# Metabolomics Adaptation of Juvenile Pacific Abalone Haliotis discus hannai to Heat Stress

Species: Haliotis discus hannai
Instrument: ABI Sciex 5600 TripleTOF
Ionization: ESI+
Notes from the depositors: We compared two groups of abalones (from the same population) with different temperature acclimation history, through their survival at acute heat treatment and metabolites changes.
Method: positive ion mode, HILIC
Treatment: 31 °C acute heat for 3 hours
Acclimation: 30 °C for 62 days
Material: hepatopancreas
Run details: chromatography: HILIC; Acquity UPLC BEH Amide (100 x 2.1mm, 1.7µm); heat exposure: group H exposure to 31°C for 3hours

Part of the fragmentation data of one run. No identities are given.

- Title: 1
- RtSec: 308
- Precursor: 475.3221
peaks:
475.3195 (I=100);
70.0689 (I=2);
86.0998 (I=2);
118.0930 (I=2);
136.0647 (I=2);
156.0452 (I=2);
173.0376 (I=2);
210.1431 (I=2);
228.1651 (I=2);
249.1083 (I=2);
267.1745 (I=2);
268.1056 (I=2);
294.1602 (I=2);
298.0655 (I=2);
327.0960 (I=2);
355.2154 (I=2);
363.0767 (I=2);
386.1629 (I=2);
422.2951 (I=2);
311.1690 (I=2);
313.1577 (I=2);
329.1120 (I=2);
331.9197 (I=2);
332.1937 (I=2);
340.2224 (I=2);
342.1198 (I=2);
345.1989 (I=2);
348.0349 (I=2);
348.2342 (I=2);
348.8166 (I=2);
354.0933 (I=2);
354.2176 (I=2);
387.9793 (I=2);
396.2464 (I=2);
401.0441 (I=2);
409.2410 (I=2)
$$$$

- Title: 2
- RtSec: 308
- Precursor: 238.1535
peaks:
236.1534 (I=100);
58.0682 (I=37);
238.1551 (I=21);
59.0759 (I=14);
57.0362 (I=12);
87.0464 (I=9);
60.0824 (I=9);
75.0477 (I=8);
131.0741 (I=5);
45.0345 (I=4);
85.0313 (I=4);
144.1055 (I=3)
$$$$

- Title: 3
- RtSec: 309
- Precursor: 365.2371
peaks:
236.1513 (I=100);
244.1365 (I=14);
130.0979 (I=10);
127.0323 (I=4);
112.0845 (I=3)
$$$$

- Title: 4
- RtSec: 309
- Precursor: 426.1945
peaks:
426.1911 (I=100);
236.1492 (I=74);
262.1293 (I=58);
172.0999 (I=44);
74.0625 (I=10);
154.0836 (I=10);
202.0658 (I=10);
258.0410 (I=10);
102.0556 (I=6);
112.0920 (I=6);
125.0854 (I=6);
127.0339 (I=6);
244.1233 (I=6);
408.1900 (I=6);
40.9628 (I=3);
70.0666 (I=3);
72.0793 (I=3);
84.0816 (I=3);
100.0722 (I=3);
101.0587 (I=3);
114.1005 (I=3);
124.0800 (I=3);
126.0601 (I=3);
128.0448 (I=3);
130.0963 (I=3);
142.0850 (I=3);
144.1106 (I=3);
168.0754 (I=3);
169.0661 (I=3);
185.0398 (I=3);
200.0414 (I=3);
227.1686 (I=3);
235.7304 (I=3);
237.1500 (I=3);
261.3245 (I=3);
269.1605 (I=3)
$$$$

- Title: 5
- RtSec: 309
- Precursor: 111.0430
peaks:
53.0430 (I=100);
55.0627 (I=100);
82.0567 (I=100);
111.0470 (I=100);
65.0421 (I=67);
43.0270 (I=33);
70.0677 (I=33);
83.0654 (I=33);
91.0522 (I=33);
42.0136 (I=29);
56.0546 (I=29);
67.0359 (I=29);
68.0557 (I=29);
81.0503 (I=29);
94.0506 (I=29);
95.0618 (I=29);
96.0770 (I=29)
$$$$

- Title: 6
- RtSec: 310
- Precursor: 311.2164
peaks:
236.1492 (I=100)
$$$$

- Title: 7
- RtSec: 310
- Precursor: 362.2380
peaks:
236.1492 (I=100);
244.1409 (I=5)
$$$$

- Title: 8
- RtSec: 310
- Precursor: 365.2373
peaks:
236.1492 (I=100);
130.0979 (I=4);
112.0905 (I=3);
70.0666 (I=3)
$$$$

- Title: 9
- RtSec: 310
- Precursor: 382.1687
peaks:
244.1365 (I=100);
236.1513 (I=26);
346.1448 (I=16);
243.1385 (I=4)
$$$$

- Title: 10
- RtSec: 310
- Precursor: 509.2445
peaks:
274.1052 (I=100);
187.0389 (I=6);
236.1492 (I=5)
$$$$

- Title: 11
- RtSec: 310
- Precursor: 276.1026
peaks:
40.9637 (I=100);
189.0352 (I=22);
244.1321 (I=12);
100.0765 (I=5);
127.0339 (I=5);
196.1294 (I=5);
86.0633 (I=4);
128.0734 (I=4);
214.1445 (I=4);
58.0671 (I=3);
76.0775 (I=3);
84.0455 (I=3);
111.0441 (I=3);
112.0816 (I=3);
114.0900 (I=3);
157.0509 (I=3);
188.0434 (I=3);
241.1289 (I=3)
$$$$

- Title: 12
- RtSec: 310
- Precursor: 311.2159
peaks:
236.1513 (I=100)
$$$$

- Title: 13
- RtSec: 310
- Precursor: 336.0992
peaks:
236.1535 (I=100);
127.0355 (I=52);
141.0517 (I=10);
290.0941 (I=8);
128.0400 (I=8);
246.1033 (I=6);
91.0576 (I=5);
67.0577 (I=3);
87.0438 (I=3);
101.0615 (I=3);
114.0269 (I=3);
154.0487 (I=3);
155.0550 (I=3);
157.0527 (I=3);
199.0410 (I=3);
201.0603 (I=3);
209.1299 (I=3);
213.1319 (I=3)
$$$$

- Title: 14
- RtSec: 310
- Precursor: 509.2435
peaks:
274.1052 (I=100);
236.1492 (I=8);
187.0370 (I=8)
$$$$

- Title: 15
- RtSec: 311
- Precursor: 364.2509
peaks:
127.0339 (I=100);
236.1492 (I=89);
112.0890 (I=32);
70.0689 (I=28);
128.0416 (I=14);
346.1474 (I=14);
129.1156 (I=14);
244.1299 (I=10);
237.1544 (I=7);
238.1552 (I=5);
201.0543 (I=4);
89.0626 (I=4)
$$$$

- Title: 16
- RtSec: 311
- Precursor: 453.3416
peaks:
453.3405 (I=100);
435.3256 (I=42);
210.1472 (I=9);
209.1645 (I=7);
336.2271 (I=6);
226.1891 (I=4);
100.1158 (I=3);
326.2809 (I=3);
227.1729 (I=2);
417.3085 (I=1)
$$$$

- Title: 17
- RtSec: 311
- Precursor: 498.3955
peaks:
453.3375 (I=100);
435.3256 (I=29)
$$$$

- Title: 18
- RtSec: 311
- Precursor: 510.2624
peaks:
275.1088 (I=100);
274.1028 (I=92);
188.0434 (I=12);
187.0408 (I=9);
453.3345 (I=6);
215.0318 (I=4)
$$$$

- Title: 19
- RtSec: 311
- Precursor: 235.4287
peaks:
58.0682 (I=100);
57.0394 (I=46);
59.0748 (I=36);
87.0464 (I=26);
75.0490 (I=24);
60.0846 (I=19);
85.0313 (I=11);
45.0392 (I=9);
73.0333 (I=9);
103.0447 (I=7);
118.0870 (I=7);
218.1463 (I=7);
83.0539 (I=5);
101.0629 (I=5);
111.0456 (I=5);
112.0533 (I=5);
144.1089 (I=5);
156.0751 (I=5)
$$$$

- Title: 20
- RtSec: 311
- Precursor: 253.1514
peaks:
236.1492 (I=100);
58.0682 (I=27);
209.1686 (I=15);
59.0759 (I=14);
57.0362 (I=12);
87.0451 (I=10);
75.0465 (I=8);
60.0846 (I=6);
253.1547 (I=5)
$$$$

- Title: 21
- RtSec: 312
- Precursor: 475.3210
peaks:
475.3197 (I=100);
236.1557 (I=2);
412.2801 (I=2);
100.0723 (I=1);
118.0854 (I=1);
157.0457 (I=1);
187.1465 (I=1);
198.1538 (I=1);
247.1295 (I=1);
249.1572 (I=1);
287.0981 (I=1);
297.2583 (I=1);
354.2521 (I=1);
386.1769 (I=1);
457.2025 (I=1);
70.0642 (I=1);
71.0700 (I=1);
74.0746 (I=1);
104.0499 (I=1);
114.0960 (I=1);
128.0686 (I=1);
186.0946 (I=1);
193.0987 (I=1);
201.0902 (I=1);
202.0479 (I=1);
203.0639 (I=1);
204.0924 (I=1);
210.1371 (I=1);
215.1410 (I=1);
216.0840 (I=1);
226.0919 (I=1);
229.1299 (I=1);
243.1100 (I=1);
244.1892 (I=1);
321.0729 (I=1);
330.1378 (I=1)
$$$$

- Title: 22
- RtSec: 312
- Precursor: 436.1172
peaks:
196.1334 (I=100);
210.1615 (I=67);
418.1875 (I=67);
59.0521 (I=33);
114.0555 (I=33);
127.0355 (I=33);
149.0220 (I=33);
152.0755 (I=33);
168.1410 (I=33);
182.1608 (I=33);
225.1231 (I=33);
228.1567 (I=33);
282.1056 (I=33);
295.1445 (I=33);
338.2012 (I=33);
358.1588 (I=33);
386.1465 (I=33);
391.0024 (I=33);
401.1541 (I=33);
419.1450 (I=33);
245.1080 (I=29);
248.0870 (I=29);
252.1250 (I=29);
257.2719 (I=29);
270.1528 (I=29);
273.1615 (I=29);
276.1004 (I=29);
283.9164 (I=29);
293.1153 (I=29);
296.1497 (I=29);
297.1008 (I=29);
300.0535 (I=29);
303.1748 (I=29);
306.1624 (I=29);
310.1462 (I=29);
311.2039 (I=29)
$$$$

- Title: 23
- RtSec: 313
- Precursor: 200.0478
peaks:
127.0354 (I=100);
56.0525 (I=13);
98.9815 (I=8);
100.0272 (I=3)
$$$$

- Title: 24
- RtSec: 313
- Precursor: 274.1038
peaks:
187.0408 (I=100);
128.0718 (I=23);
70.0666 (I=12);
114.0929 (I=10);
84.0854 (I=7);
100.0792 (I=7);
112.0934 (I=7);
212.1237 (I=7);
274.1028 (I=7);
59.0651 (I=5);
74.0733 (I=5);
83.0884 (I=5);
85.0702 (I=5);
111.0470 (I=5);
115.0963 (I=5);
129.1060 (I=5);
130.0994 (I=5);
145.0991 (I=5);
171.0415 (I=5);
184.1348 (I=5);
194.1585 (I=5);
210.1676 (I=5);
214.1116 (I=5);
228.1715 (I=5);
256.1303 (I=5)
$$$$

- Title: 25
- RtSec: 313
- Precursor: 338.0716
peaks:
156.0592 (I=100);
139.0329 (I=79);
127.0323 (I=49);
141.0517 (I=36);
180.0767 (I=33);
123.0802 (I=32);
236.0325 (I=29);
115.0315 (I=29);
203.0538 (I=21);
134.0739 (I=19);
219.0708 (I=18);
98.0095 (I=15);
228.1227 (I=11);
59.0629 (I=10);
107.0615 (I=10);
154.0417 (I=10);
168.0644 (I=10);
195.0073 (I=10);
229.1320 (I=10);
82.0528 (I=8);
95.0659 (I=8);
202.0498 (I=8);
76.0248 (I=6);
113.0178 (I=6);
151.0288 (I=6);
155.0550 (I=6);
227.1114 (I=6);
260.0924 (I=6);
261.1110 (I=6);
292.1704 (I=6);
88.0800 (I=4);
93.0489 (I=4);
129.0517 (I=4);
136.0844 (I=4);
140.0421 (I=4);
142.0515 (I=4)
$$$$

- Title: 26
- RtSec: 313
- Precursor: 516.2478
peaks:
471.3146 (I=100);
156.0610 (I=80);
258.1357 (I=60);
123.0786 (I=40);
127.0386 (I=40);
134.0739 (I=40);
139.0362 (I=40);
202.0638 (I=40);
241.1529 (I=40);
355.2207 (I=40);
454.2174 (I=40);
73.0105 (I=20);
98.0136 (I=20);
101.0700 (I=20);
141.0450 (I=20);
146.1216 (I=20);
155.0322 (I=20);
168.0608 (I=20);
171.0672 (I=20);
180.0277 (I=20);
199.0925 (I=20);
209.0222 (I=20);
210.1472 (I=20);
219.0708 (I=20);
227.1156 (I=20);
228.1269 (I=20);
229.1362 (I=20);
236.0455 (I=20);
244.2199 (I=20);
261.1042 (I=20);
292.1512 (I=20);
294.0783 (I=20);
315.1204 (I=20);
338.1959 (I=20);
350.1485 (I=20);
369.2452 (I=20)
$$$$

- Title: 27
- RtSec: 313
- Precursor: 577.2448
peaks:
577.2474 (I=100);
516.2340 (I=12);
272.1636 (I=3);
354.2256 (I=3);
559.2594 (I=3);
210.1553 (I=1);
215.1677 (I=1);
302.1211 (I=1);
310.1833 (I=1);
426.1388 (I=1);
437.1188 (I=1);
441.1797 (I=1);
462.2400 (I=1);
471.2963 (I=1);
472.2638 (I=1);
515.2383 (I=1);
560.2867 (I=1);
575.5066 (I=1);
428.2300 (I=1);
433.1644 (I=1);
435.0793 (I=1);
435.2112 (I=1);
435.8593 (I=1);
439.2191 (I=1);
444.2932 (I=1);
448.2563 (I=1);
452.2280 (I=1);
453.1250 (I=1);
456.0612 (I=1);
457.0490 (I=1);
459.0159 (I=1);
461.1469 (I=1);
466.8437 (I=1);
468.1654 (I=1);
469.2697 (I=1);
517.3329 (I=1)
$$$$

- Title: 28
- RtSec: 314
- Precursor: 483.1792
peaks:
257.1162 (I=100);
275.1250 (I=50);
215.1079 (I=42);
169.0989 (I=25);
465.1630 (I=17);
82.0681 (I=15);
110.0629 (I=15);
152.0685 (I=12);
125.0696 (I=9);
197.0968 (I=9);
213.0847 (I=9);
84.0454 (I=6);
112.0860 (I=6);
114.0974 (I=6);
127.0861 (I=6);
132.0670 (I=6);
133.0945 (I=6);
141.1067 (I=6);
151.0927 (I=6);
198.0844 (I=6);
210.1533 (I=6);
216.0901 (I=6);
239.1124 (I=6);
242.1358 (I=6);
337.2274 (I=6);
338.2397 (I=6);
355.2180 (I=6);
465.2933 (I=6)
$$$$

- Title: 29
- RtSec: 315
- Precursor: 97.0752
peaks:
42.0382 (I=100);
68.0556 (I=50);
40.9645 (I=25);
43.0206 (I=21);
53.0419 (I=21);
56.0567 (I=21);
78.9938 (I=21);
82.0566 (I=21);
95.0303 (I=21)
$$$$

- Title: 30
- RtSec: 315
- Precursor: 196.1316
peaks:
196.1352 (I=100);
44.0516 (I=14);
56.0535 (I=14);
58.0681 (I=14);
73.0297 (I=14);
83.0513 (I=14);
137.0862 (I=14);
45.0364 (I=7);
46.0682 (I=7);
57.0755 (I=7);
59.0532 (I=7);
79.0600 (I=7);
84.0596 (I=7);
95.0631 (I=7);
96.0480 (I=7);
100.0778 (I=7);
105.0730 (I=7);
107.0629 (I=7);
110.0983 (I=7);
113.0805 (I=7);
114.0929 (I=7);
117.0660 (I=7);
136.1188 (I=7);
138.1048 (I=7);
140.0654 (I=7);
150.0684 (I=7);
152.0789 (I=7);
161.0721 (I=7);
178.0946 (I=7);
179.0918 (I=7);
42.0373 (I=6);
54.0362 (I=6);
54.8980 (I=6);
58.9377 (I=6);
60.0857 (I=6);
124.0361 (I=6)
$$$$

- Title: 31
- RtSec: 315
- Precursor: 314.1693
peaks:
281.0466 (I=100);
265.0266 (I=10);
299.0634 (I=10);
73.0501 (I=8);
100.1102 (I=8);
81.0718 (I=6);
70.0677 (I=4);
112.0889 (I=4);
129.0756 (I=4);
136.0794 (I=4);
157.0473 (I=4);
170.1604 (I=4);
182.0981 (I=4);
198.1497 (I=4);
207.0318 (I=4);
226.1446 (I=4)
$$$$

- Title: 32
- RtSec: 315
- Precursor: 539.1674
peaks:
539.1648 (I=100);
112.0518 (I=30);
170.0835 (I=30);
343.0144 (I=30);
532.2436 (I=30);
188.0934 (I=20);
281.0443 (I=20);
281.1573 (I=20);
282.0605 (I=20);
283.0337 (I=20);
394.2042 (I=20);
395.1925 (I=20);
495.2918 (I=20);
506.1116 (I=20);
521.2138 (I=20);
522.1382 (I=20);
143.0867 (I=10);
148.0645 (I=10);
202.0577 (I=10);
222.0824 (I=10);
284.0488 (I=10);
297.1151 (I=10);
344.0093 (I=10);
356.0607 (I=10);
372.1075 (I=10);
377.1447 (I=10);
416.0261 (I=10);
417.0356 (I=10);
418.0177 (I=10);
423.1416 (I=10);
493.2268 (I=10);
494.2291 (I=10);
504.2387 (I=10);
522.2474 (I=10);
358.2064 (I=8);
359.1086 (I=8)
$$$$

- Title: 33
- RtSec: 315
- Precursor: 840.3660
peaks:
287.1218 (I=100);
307.1440 (I=100);
161.0846 (I=80);
237.0742 (I=80);
323.1382 (I=80);
337.1552 (I=80);
293.1127 (I=60);
429.1784 (I=60);
447.1976 (I=60);
483.1979 (I=60);
85.0274 (I=40);
111.0410 (I=40);
129.0564 (I=40);
177.0796 (I=40);
239.0950 (I=40);
257.1072 (I=40);
271.1213 (I=40);
289.1278 (I=40);
319.1317 (I=40);
365.1226 (I=40);
433.1672 (I=40);
539.2790 (I=40);
71.0498 (I=20);
143.0750 (I=20);
179.0955 (I=20);
193.0869 (I=20);
201.0503 (I=20);
227.0923 (I=20);
245.0990 (I=20);
255.0743 (I=20);
269.1074 (I=20);
275.1064 (I=20);
305.1303 (I=20);
347.1074 (I=20);
393.2422 (I=20);
397.1448 (I=20)
$$$$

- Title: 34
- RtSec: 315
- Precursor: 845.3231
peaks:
845.3194 (I=100);
840.4074 (I=9);
269.0912 (I=3);
307.1539 (I=3);
323.1281 (I=3);
337.1397 (I=3);
447.1739 (I=3);
483.1639 (I=3);
525.1738 (I=3);
840.2282 (I=3);
842.7148 (I=3);
176.8833 (I=3);
177.0777 (I=3);
227.7789 (I=3);
228.1163 (I=3);
237.0720 (I=3);
239.0820 (I=3);
245.1034 (I=3);
257.1027 (I=3);
271.1236 (I=3);
287.1051 (I=3);
293.1199 (I=3);
353.1155 (I=3);
584.8110 (I=3);
627.1667 (I=3);
629.3610 (I=3);
657.3284 (I=3);
659.6940 (I=3);
666.2466 (I=3);
678.9436 (I=3);
679.2952 (I=3);
700.8824 (I=3);
703.2468 (I=3);
711.4728 (I=3);
715.3726 (I=3);
745.2158 (I=3)
$$$$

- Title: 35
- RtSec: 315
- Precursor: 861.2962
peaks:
861.2873 (I=100);
845.3153 (I=3);
617.7532 (I=1);
843.2737 (I=1);
843.3921 (I=1);
845.5032 (I=1);
858.6458 (I=1)
$$$$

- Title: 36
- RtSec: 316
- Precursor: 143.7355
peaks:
68.0521 (I=100);
97.0795 (I=64);
98.0817 (I=60);
69.0551 (I=59);
56.0524 (I=16);
57.0553 (I=8);
42.0354 (I=7)
$$$$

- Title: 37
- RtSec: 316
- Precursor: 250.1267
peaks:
118.0899 (I=100);
121.0014 (I=19);
122.0036 (I=15);
84.0931 (I=11);
133.0507 (I=11);
55.0553 (I=7);
56.0251 (I=7);
69.0761 (I=7);
123.0723 (I=7);
176.0618 (I=7);
178.0757 (I=7);
191.0827 (I=7);
41.0365 (I=4);
43.0215 (I=4);
58.0681 (I=4);
70.0653 (I=4);
83.0922 (I=4);
85.0662 (I=4);
87.0490 (I=4);
100.1157 (I=4);
101.0529 (I=4);
104.9721 (I=4);
105.9766 (I=4);
115.0615 (I=4);
161.0435 (I=4);
186.1193 (I=4);
190.0798 (I=4);
206.0946 (I=4);
214.1094 (I=4);
46.0673 (I=3);
50.0210 (I=3);
58.9571 (I=3);
59.0791 (I=3);
71.0758 (I=3);
152.1221 (I=3);
162.0311 (I=3)
$$$$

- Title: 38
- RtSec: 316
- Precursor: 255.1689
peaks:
195.1484 (I=100);
255.1729 (I=21);
193.1727 (I=6);
110.0820 (I=4);
123.0988 (I=3)
$$$$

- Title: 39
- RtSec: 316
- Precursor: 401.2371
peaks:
143.0833 (I=100);
97.0768 (I=12);
58.0692 (I=3);
70.0677 (I=3);
101.0713 (I=3);
158.1162 (I=3)
$$$$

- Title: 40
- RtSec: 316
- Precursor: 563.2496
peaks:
545.2343 (I=100);
527.2237 (I=35);
143.0833 (I=20);
97.0809 (I=12);
241.1200 (I=8);
352.1469 (I=8);
394.1593 (I=8);
503.2260 (I=8);
513.2144 (I=8);
186.0771 (I=4);
202.0776 (I=4);
221.0949 (I=4);
267.0870 (I=4);
305.1351 (I=4);
311.1366 (I=4);
334.1377 (I=4);
339.8205 (I=4);
340.1548 (I=4);
401.1593 (I=4);
407.2362 (I=4);
412.1740 (I=4);
424.1653 (I=4);
495.1852 (I=4);
500.9872 (I=4);
519.0791 (I=4);
519.3000 (I=4);
546.2093 (I=4);
376.1627 (I=3);
376.9399 (I=3);
377.1500 (I=3);
382.7845 (I=3);
383.1475 (I=3);
384.3422 (I=3);
389.1646 (I=3);
396.2154 (I=3);
399.2336 (I=3)
$$$$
